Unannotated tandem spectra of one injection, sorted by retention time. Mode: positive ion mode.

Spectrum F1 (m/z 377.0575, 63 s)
131.0190; 0.085
141.0031; 0.065
149.0301; 0.063
159.0145; 0.160
177.0251; 0.178
195.0169; 0.061
195.0347; 0.109
197.0314; 0.068
213.0256; 0.136
215.0403; 0.064
223.0100; 0.129
231.0362; 0.221
233.0483; 0.071
241.0200; 0.566
242.0228; 0.092
243.0187; 0.067
259.0309; 1.000
260.0330; 0.217
261.0297; 0.138
277.0413; 0.657
278.0434; 0.131
279.0399; 0.096

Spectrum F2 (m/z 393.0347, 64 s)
110.9754; 0.045
128.9860; 0.026
138.9705; 0.072
156.9809; 0.859
157.9835; 0.033
174.9917; 1.000
175.9960; 0.062
193.0029; 0.717
194.0059; 0.040
211.0135; 0.140
244.1031; 0.079
245.1074; 0.030
256.9984; 0.027
272.0982; 0.097
273.1006; 0.070
274.0963; 0.062
275.0089; 0.292
276.0116; 0.029
290.1109; 0.066
291.1115; 0.059
292.1056; 0.046
293.0199; 0.162

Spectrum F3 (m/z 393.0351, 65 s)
86.0956; 0.040
110.9735; 0.038
132.1006; 0.032
138.9707; 0.073
156.9810; 0.904
157.9855; 0.034
174.9918; 1.000
175.9941; 0.043
193.0021; 0.709
194.0061; 0.041
211.0119; 0.150
244.1021; 0.065
245.1057; 0.059
256.9944; 0.045
272.0997; 0.084
273.1028; 0.105
274.0975; 0.053
275.0085; 0.267
290.1090; 0.067
291.1129; 0.035
293.0181; 0.174
293.0730; 0.029

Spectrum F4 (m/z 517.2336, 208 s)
86.0962; 0.026
116.0707; 0.040
155.1166; 0.031
173.1273; 0.055
183.1136; 1.000
184.1172; 0.104
187.1080; 0.027
201.1229; 0.043
211.1077; 0.141
212.1084; 0.028
213.0876; 0.032
227.1033; 0.044
228.1357; 0.053
229.1203; 0.032
284.1563; 0.023
312.1561; 0.981
313.1605; 0.149
314.1628; 0.031
340.1513; 0.395
341.1566; 0.079
455.2133; 0.111
456.2170; 0.028

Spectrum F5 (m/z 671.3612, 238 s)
86.0958; 0.102
116.0698; 0.023
136.0764; 0.023
169.1328; 0.026
183.1126; 0.032
185.0925; 0.064
201.1237; 0.043
213.0887; 0.082
215.1398; 1.000
216.1443; 0.137
243.1351; 0.439
244.1385; 0.070
312.1592; 0.024
326.1357; 0.046
330.1664; 0.192
331.1683; 0.037
342.2024; 0.046
344.1475; 0.023
429.2347; 0.033
457.2299; 0.144
458.2314; 0.051
671.3635; 0.071

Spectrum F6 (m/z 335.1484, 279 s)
124.0748; 0.048
148.0763; 0.043
191.1200; 0.046
214.1216; 0.098
215.0790; 0.046
217.0979; 0.143
228.0935; 0.055
229.1333; 0.216
230.1341; 0.051
232.1180; 0.059
241.0966; 0.054
242.1070; 0.050
243.1132; 0.170
255.1162; 0.054
257.1312; 1.000
258.1313; 0.162
259.1356; 0.050
285.1242; 0.314
286.1290; 0.062
291.1225; 0.051
303.1355; 0.061
309.1299; 0.052

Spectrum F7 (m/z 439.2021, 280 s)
110.0721; 0.025
116.0331; 0.018
116.0706; 0.021
120.0798; 0.033
124.0749; 0.020
180.0496; 0.067
197.0753; 0.607
198.0559; 0.039
198.0790; 0.056
199.0690; 0.043
225.0708; 0.037
251.1219; 0.018
296.1430; 1.000
297.1465; 0.195
298.1446; 0.061
301.1555; 0.026
313.0847; 0.035
324.1356; 0.052

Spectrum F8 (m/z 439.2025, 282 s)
110.0711; 0.038
116.0694; 0.054
124.0753; 0.066
159.0926; 0.038
166.0865; 0.038
197.0748; 0.543
198.0766; 0.045
269.1042; 0.038
296.1441; 1.000
297.1431; 0.110
298.1381; 0.037
437.2184; 0.043

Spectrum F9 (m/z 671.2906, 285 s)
124.0758; 0.054
129.1000; 0.038
205.0969; 0.048
309.1324; 0.050
310.0954; 0.060
315.1458; 0.039
317.1503; 0.128
318.1542; 0.039
319.1249; 0.072
343.1277; 0.070
382.1784; 0.043
414.2013; 0.052
427.1497; 0.162
445.1612; 1.000
446.1688; 0.178
517.2407; 0.093
535.2543; 0.091
546.1925; 0.047
593.2596; 0.073
617.2584; 0.042
653.2787; 0.060
669.3354; 0.043

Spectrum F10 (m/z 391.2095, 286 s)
389.1932; 0.119
391.2100; 1.000

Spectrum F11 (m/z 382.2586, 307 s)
86.0950; 0.042
161.1344; 0.035
182.0503; 1.000
183.0522; 0.061
184.0481; 0.035
194.0490; 0.183
250.1136; 0.676
251.1152; 0.069
382.2616; 0.057

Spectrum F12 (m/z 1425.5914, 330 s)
142.0267; 1.000
268.0571; 0.115
344.0747; 0.968
345.0780; 0.085
386.0865; 0.128
398.2906; 0.107
404.0956; 0.407
416.3022; 0.366
417.3059; 0.109
434.3120; 0.139
716.3298; 0.088
723.3434; 0.137
741.3588; 0.466
742.3615; 0.132
759.3659; 0.468
760.3649; 0.178
777.3768; 0.749
778.3783; 0.201
779.3795; 0.081
1263.5374; 0.138
1264.5360; 0.093
1425.5887; 0.250

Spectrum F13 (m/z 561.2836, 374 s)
142.9395; 0.186
144.9334; 0.020
419.2150; 0.014
420.3105; 0.013
561.2822; 1.000

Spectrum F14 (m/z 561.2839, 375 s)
142.9393; 0.223
160.9490; 0.020
420.3174; 0.019
559.2736; 0.019
561.2830; 1.000

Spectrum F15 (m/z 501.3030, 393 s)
142.9381; 0.066
198.9763; 0.084
239.2363; 0.062
313.2747; 0.336
314.2773; 0.185
409.1733; 0.110
498.2576; 0.046
499.2664; 0.056
501.3051; 1.000

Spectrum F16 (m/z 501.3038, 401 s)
88.0391; 0.027
97.1023; 0.013
98.9849; 0.031
106.0494; 0.012
107.0503; 0.012
123.1207; 0.013
155.0107; 0.056
173.0225; 0.039
239.2354; 0.028
275.2605; 0.013
313.2751; 0.366
314.2791; 0.138
315.2797; 0.022
326.2735; 0.031
327.2711; 0.014
409.1744; 0.025
499.2869; 0.022
501.3037; 1.000

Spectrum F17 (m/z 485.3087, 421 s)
104.1072; 0.074
124.9997; 0.052
303.1881; 0.040
311.2614; 0.138
483.3055; 0.061
483.3586; 0.040
485.3079; 1.000

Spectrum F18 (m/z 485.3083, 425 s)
98.9863; 0.094
155.0118; 0.111
173.0190; 0.045
176.9932; 0.118
195.0051; 0.063
251.0297; 0.069
311.2599; 1.000
312.2639; 0.162
313.2694; 0.059
341.3122; 0.043
485.3099; 0.468

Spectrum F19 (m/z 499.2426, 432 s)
98.9859; 0.042
104.1085; 0.048
124.9355; 0.074
184.0734; 0.053
198.9748; 0.802
199.9819; 0.046
216.9879; 0.091
313.2787; 0.065
325.2756; 0.103
407.1946; 1.000
408.1953; 0.307
497.3054; 0.074
499.2399; 0.311

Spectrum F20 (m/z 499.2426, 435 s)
158.9647; 0.103
184.0728; 0.142
198.9750; 1.000
313.2739; 0.161
325.2757; 0.303
337.2734; 0.123
407.1939; 0.478
408.1978; 0.147
497.3081; 0.182
499.2408; 0.469

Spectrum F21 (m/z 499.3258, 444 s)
198.9731; 0.076
226.9504; 0.032
297.0979; 0.033
325.2774; 0.055
326.2768; 0.035
407.1927; 0.075
497.3010; 0.033
499.3250; 1.000

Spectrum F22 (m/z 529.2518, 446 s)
124.9386; 0.018
155.0104; 0.019
173.0215; 0.010
198.9753; 0.828
199.9804; 0.026
200.9528; 0.024
216.9866; 0.046
301.2145; 0.015
341.3045; 0.100
342.3094; 0.034
354.3019; 0.016
437.2042; 1.000
438.2070; 0.208
439.2122; 0.034
455.2159; 0.015
511.2409; 0.011
529.2518; 0.386

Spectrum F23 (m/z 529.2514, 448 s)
124.9370; 0.021
173.0217; 0.014
198.9747; 0.691
199.9787; 0.028
216.9837; 0.033
341.3085; 0.065
342.3082; 0.019
437.2045; 1.000
438.2081; 0.213
439.2087; 0.023
455.2092; 0.016
529.2506; 0.353

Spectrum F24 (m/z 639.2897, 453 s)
98.9840; 0.045
155.0107; 0.174
173.0205; 0.046
211.0385; 0.023
212.0459; 0.024
229.0480; 0.035
230.0509; 0.019
232.9138; 0.019
234.9748; 0.038
247.0576; 0.028
291.0064; 0.028
313.2751; 1.000
314.2785; 0.194
315.2805; 0.041
563.3167; 0.039

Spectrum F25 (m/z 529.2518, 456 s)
124.9388; 0.052
176.9937; 0.035
198.9756; 0.648
199.9771; 0.050
200.9516; 0.054
216.9848; 0.075
219.0055; 0.035
237.0130; 0.042
293.0415; 0.039
341.3043; 0.086
342.3034; 0.053
415.2199; 0.037
437.2038; 1.000
438.2082; 0.199
455.2147; 0.047
529.2537; 0.225

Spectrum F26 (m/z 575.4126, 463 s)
347.1966; 0.035
535.2708; 0.115
575.4127; 1.000

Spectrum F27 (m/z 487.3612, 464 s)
132.9894; 0.018
155.0125; 0.022
173.0214; 0.016
176.9926; 0.063
195.0052; 0.064
251.0287; 0.100
305.1555; 0.019
313.2736; 0.176
314.2794; 0.030
399.2300; 0.039
487.3614; 1.000

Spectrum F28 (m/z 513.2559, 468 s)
124.9369; 0.062
142.9496; 0.040
198.9746; 1.000
199.9779; 0.031
257.0164; 0.028
421.2101; 0.945
422.2138; 0.198
423.2275; 0.048
444.3836; 0.025
513.2576; 0.314

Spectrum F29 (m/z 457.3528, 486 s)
123.0402; 0.047
457.3503; 1.000

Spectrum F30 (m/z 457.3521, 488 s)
261.1350; 0.049
457.3527; 1.000

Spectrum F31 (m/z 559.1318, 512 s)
287.0090; 0.040
357.0659; 0.039
465.2381; 0.032
557.2820; 0.043
559.1332; 1.000

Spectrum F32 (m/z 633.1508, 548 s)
145.0491; 0.039
301.0593; 0.021
346.7872; 0.035
357.0692; 0.034
494.4921; 0.027
495.5034; 0.036
633.1486; 1.000

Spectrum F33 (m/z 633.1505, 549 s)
145.0505; 0.073
184.8892; 0.102
223.0598; 0.039
357.0675; 0.052
494.4944; 0.139
633.1514; 1.000

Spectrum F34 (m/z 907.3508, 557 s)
284.8227; 0.006
907.3483; 1.000

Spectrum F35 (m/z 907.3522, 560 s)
284.8171; 0.016
305.9834; 0.040
907.3520; 1.000

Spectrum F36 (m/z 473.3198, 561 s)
162.9060; 0.073
163.9081; 0.042
184.8884; 0.124
249.0678; 0.166
250.0708; 0.067
284.8176; 0.047
305.1298; 0.646
306.1346; 0.176
361.1947; 1.000
362.1972; 0.203
363.2003; 0.057
417.2577; 0.154
471.3337; 0.090

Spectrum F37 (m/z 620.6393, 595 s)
125.9918; 0.043
269.9383; 0.049
284.8146; 0.087
289.9424; 0.048
290.9236; 0.044
291.9397; 0.050
331.9574; 0.115
333.9500; 0.050
351.9612; 0.088
353.9559; 0.055
393.9706; 0.194
413.9771; 0.135
415.9761; 0.104
416.9621; 0.041
455.9883; 0.190
457.9828; 0.046
475.9962; 0.212
476.9976; 0.051
477.9901; 0.369
540.0071; 1.000
541.0091; 0.144
558.0190; 0.372

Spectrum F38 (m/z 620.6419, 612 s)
269.9389; 0.063
284.8142; 0.064
289.9420; 0.065
290.9286; 0.053
291.9371; 0.052
309.9480; 0.042
311.9509; 0.041
331.9552; 0.142
333.9528; 0.050
351.9600; 0.040
373.9644; 0.041
393.9700; 0.195
413.9779; 0.125
415.9740; 0.094
455.9890; 0.190
475.9952; 0.283
477.9888; 0.421
478.9928; 0.070
540.0062; 1.000
541.0105; 0.176
558.0175; 0.408
559.0240; 0.044

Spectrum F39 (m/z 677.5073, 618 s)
80.9483; 0.013
107.9643; 0.010
128.0315; 0.021
284.8152; 0.035
342.7733; 0.022
347.1003; 0.015
348.2596; 0.018
349.2559; 0.009
417.2773; 0.013
435.2856; 0.107
436.2877; 0.025
572.4727; 0.014
573.4700; 0.012
590.4796; 0.092
591.4800; 0.044
615.4996; 0.016
616.5061; 0.010
659.4918; 0.056
660.5015; 0.023
675.4419; 0.011
675.4958; 0.027
677.5082; 1.000

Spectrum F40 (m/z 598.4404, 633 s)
90.9774; 0.124
107.9667; 0.055
158.9645; 0.061
226.9507; 0.112
284.8193; 0.084
356.2199; 0.702
357.2212; 0.172
429.3339; 0.054
598.4440; 1.000

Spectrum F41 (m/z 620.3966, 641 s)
80.9452; 0.062
158.9645; 0.083
216.9233; 0.132
218.9194; 0.063
226.9536; 0.059
245.9442; 0.053
284.8177; 0.082
289.9445; 0.056
331.9588; 0.118
353.9590; 0.085
382.2049; 0.178
393.9728; 0.238
413.9817; 0.110
415.9765; 0.108
455.9884; 0.180
475.9928; 0.215
477.9897; 0.309
540.0071; 0.740
541.0095; 0.095
558.0146; 0.279
618.3826; 0.061
620.3929; 1.000

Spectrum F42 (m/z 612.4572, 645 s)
80.9465; 0.030
120.0027; 0.017
184.8897; 0.021
218.9198; 0.019
287.1976; 0.029
356.2192; 0.022
370.2339; 0.605
371.2383; 0.135
372.2436; 0.033
609.3398; 0.088
610.3432; 0.048
610.4449; 0.027
610.5067; 0.016
612.4584; 1.000

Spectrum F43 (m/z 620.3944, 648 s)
80.9477; 0.044
90.9759; 0.068
158.9632; 0.133
164.9196; 0.064
216.9227; 0.138
218.9191; 0.034
226.9499; 0.043
228.9726; 0.036
284.8158; 0.072
351.9685; 0.040
382.2012; 0.236
383.2149; 0.066
393.9710; 0.128
413.9789; 0.073
415.9759; 0.060
455.9917; 0.117
475.9913; 0.098
477.9885; 0.222
540.0071; 0.435
541.0097; 0.060
558.0168; 0.151
620.3937; 1.000

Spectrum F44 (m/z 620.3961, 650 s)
90.9766; 0.087
158.9653; 0.171
216.9220; 0.218
226.9552; 0.063
247.9345; 0.051
333.0746; 0.064
347.0917; 0.061
351.9572; 0.069
373.9609; 0.056
382.2025; 0.279
383.1992; 0.067
393.9800; 0.070
395.9710; 0.049
415.9836; 0.059
455.9955; 0.054
475.9925; 0.151
477.9902; 0.236
521.2264; 0.055
540.0078; 0.718
541.0100; 0.077
558.0229; 0.168
620.3925; 1.000

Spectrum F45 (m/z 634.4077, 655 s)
90.9761; 0.062
123.0385; 0.020
158.9642; 0.165
162.0495; 0.023
164.9219; 0.026
176.0650; 0.017
226.9530; 0.103
394.1985; 0.021
396.2148; 0.165
397.2239; 0.033
631.5358; 0.022
632.3420; 0.019
632.3913; 0.125
634.4078; 1.000

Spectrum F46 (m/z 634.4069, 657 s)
90.9761; 0.039
158.9646; 0.104
159.9701; 0.012
162.0510; 0.012
200.9543; 0.014
226.9508; 0.103
396.2153; 0.233
397.2205; 0.036
398.2262; 0.012
498.9698; 0.012
632.3879; 0.035
634.4076; 1.000

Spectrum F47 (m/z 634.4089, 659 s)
90.9769; 0.033
158.9643; 0.076
162.0493; 0.020
200.9506; 0.019
226.9526; 0.060
396.2161; 0.194
397.2166; 0.051
398.2186; 0.012
422.1992; 0.017
632.3922; 0.030
634.4079; 1.000

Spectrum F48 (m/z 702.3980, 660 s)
90.9755; 0.051
158.9645; 0.115
175.0341; 0.024
226.9513; 0.229
396.2159; 0.054
397.2123; 0.022
444.1884; 0.020
634.4074; 1.000
635.4148; 0.333
636.4124; 0.114
637.4172; 0.026

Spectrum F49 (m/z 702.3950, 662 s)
90.9760; 0.031
158.9648; 0.144
200.9514; 0.025
226.9518; 0.198
396.2170; 0.058
634.4080; 1.000
635.4119; 0.325
636.4132; 0.113
637.4103; 0.032
702.3948; 0.026

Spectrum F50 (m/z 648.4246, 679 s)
142.9398; 0.033
158.9641; 0.065
164.9204; 0.137
175.0346; 0.079
216.9231; 0.045
226.9551; 0.074
232.9091; 0.086
347.0955; 0.103
408.2235; 0.028
410.2301; 0.117
411.2369; 0.063
436.2151; 0.029
646.4152; 0.150
648.4260; 1.000

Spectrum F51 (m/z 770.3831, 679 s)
90.9751; 0.128
158.9649; 0.302
200.9505; 0.044
226.9526; 1.000
227.9564; 0.040
228.9554; 0.035
294.9388; 0.092
362.9280; 0.185
430.9181; 0.089
444.1734; 0.031
632.3939; 0.027
634.4108; 0.649
635.4128; 0.295
636.4140; 0.104
702.4014; 0.069

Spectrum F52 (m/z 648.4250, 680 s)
90.9776; 0.022
103.0142; 0.021
142.9422; 0.048
158.9644; 0.030
164.9216; 0.126
176.0676; 0.038
226.9543; 0.040
232.9093; 0.056
243.9402; 0.028
310.8809; 0.022
408.2173; 0.024
410.2334; 0.175
411.2325; 0.052
436.2042; 0.021
646.4075; 0.087
648.4246; 1.000

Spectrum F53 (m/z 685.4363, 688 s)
226.9526; 0.008
685.4362; 1.000

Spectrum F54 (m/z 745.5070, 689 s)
83.0599; 1.000
84.0635; 0.060
135.0019; 0.033
158.9664; 0.047
164.9197; 0.032
200.9532; 0.148
226.9524; 0.137
270.9825; 0.038
336.9302; 0.105
404.9188; 0.035
472.9001; 0.062
685.4478; 0.059
686.4352; 0.033
743.6923; 0.031

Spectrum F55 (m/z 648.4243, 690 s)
90.9758; 0.011
132.9881; 0.011
142.9407; 0.017
158.9637; 0.049
164.9211; 0.038
226.9529; 0.053
311.0135; 0.013
347.0953; 0.020
396.2179; 0.016
410.2324; 0.209
411.2359; 0.039
412.2370; 0.010
436.2090; 0.022
646.4061; 0.034
648.4237; 1.000

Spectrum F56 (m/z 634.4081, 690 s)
90.9755; 0.117
158.9650; 0.312
159.9684; 0.011
175.0380; 0.011
226.9527; 0.684
227.9569; 0.016
228.9548; 0.013
294.9383; 0.025
362.9267; 0.054
396.2163; 0.286
397.2198; 0.062
422.1968; 0.023
632.3879; 0.025
634.4096; 1.000

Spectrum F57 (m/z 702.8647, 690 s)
90.9768; 0.071
158.9648; 0.253
176.0663; 0.017
200.9545; 0.022
226.9519; 1.000
227.9543; 0.044
294.9388; 0.065
362.9278; 0.140
396.2172; 0.045
430.9186; 0.034
551.3259; 0.022
632.3977; 0.024
634.4091; 0.763
635.4130; 0.251
636.4113; 0.119
637.4092; 0.016

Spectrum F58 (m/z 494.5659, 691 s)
85.1001; 0.025
90.9759; 0.238
158.9647; 0.357
184.8899; 0.023
226.9525; 0.145
242.2845; 0.025
270.3189; 0.023
361.1162; 0.037
494.5653; 1.000

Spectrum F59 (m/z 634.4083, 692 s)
90.9754; 0.078
158.9639; 0.341
226.9525; 0.790
227.9543; 0.039
294.9399; 0.030
362.9287; 0.058
396.2161; 0.221
397.2209; 0.059
398.2155; 0.015
422.1966; 0.030
632.3914; 0.021
634.4078; 1.000

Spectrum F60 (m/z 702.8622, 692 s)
90.9757; 0.087
158.9645; 0.260
200.9539; 0.038
226.9523; 1.000
227.9560; 0.064
294.9429; 0.044
362.9273; 0.172
396.2166; 0.021
430.9142; 0.034
607.3837; 0.023
634.4082; 0.738
635.4137; 0.252
636.4179; 0.095
637.4169; 0.025

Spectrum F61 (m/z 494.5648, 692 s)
90.9768; 0.275
91.9787; 0.027
135.0025; 0.043
156.9846; 0.030
158.9646; 0.398
164.9223; 0.032
226.9521; 0.192
361.1108; 0.051
494.5657; 1.000

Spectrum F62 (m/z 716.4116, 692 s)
90.9768; 0.029
158.9631; 0.063
164.9205; 0.036
176.0705; 0.028
200.9563; 0.019
216.9235; 0.025
226.9521; 0.168
232.9070; 0.037
311.0097; 0.038
410.2291; 0.039
458.1911; 0.029
646.3995; 0.027
648.4233; 1.000
649.4264; 0.353
650.4269; 0.123
651.4294; 0.019
713.3525; 0.022

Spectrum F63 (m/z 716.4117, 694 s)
90.9764; 0.041
158.9643; 0.074
164.9202; 0.070
176.0656; 0.021
226.9518; 0.139
232.9091; 0.080
300.8969; 0.031
311.1486; 0.020
347.0925; 0.019
410.2296; 0.066
411.2319; 0.023
430.9195; 0.028
476.1971; 0.022
646.4125; 0.035
647.4144; 0.020
648.4243; 1.000
649.4258; 0.370
650.4299; 0.139
651.4415; 0.022
670.4133; 0.025
713.3544; 0.021
716.4080; 0.038

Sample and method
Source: Kyphosus vaigiensis
MS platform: maXis
Preparation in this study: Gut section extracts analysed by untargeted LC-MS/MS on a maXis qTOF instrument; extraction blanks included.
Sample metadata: material: hindgut; treatment: Gracilaria diet; setting: farmed
Data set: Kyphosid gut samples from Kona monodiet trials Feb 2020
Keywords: fish, seaweed, digestion, metabolomics
MassIVE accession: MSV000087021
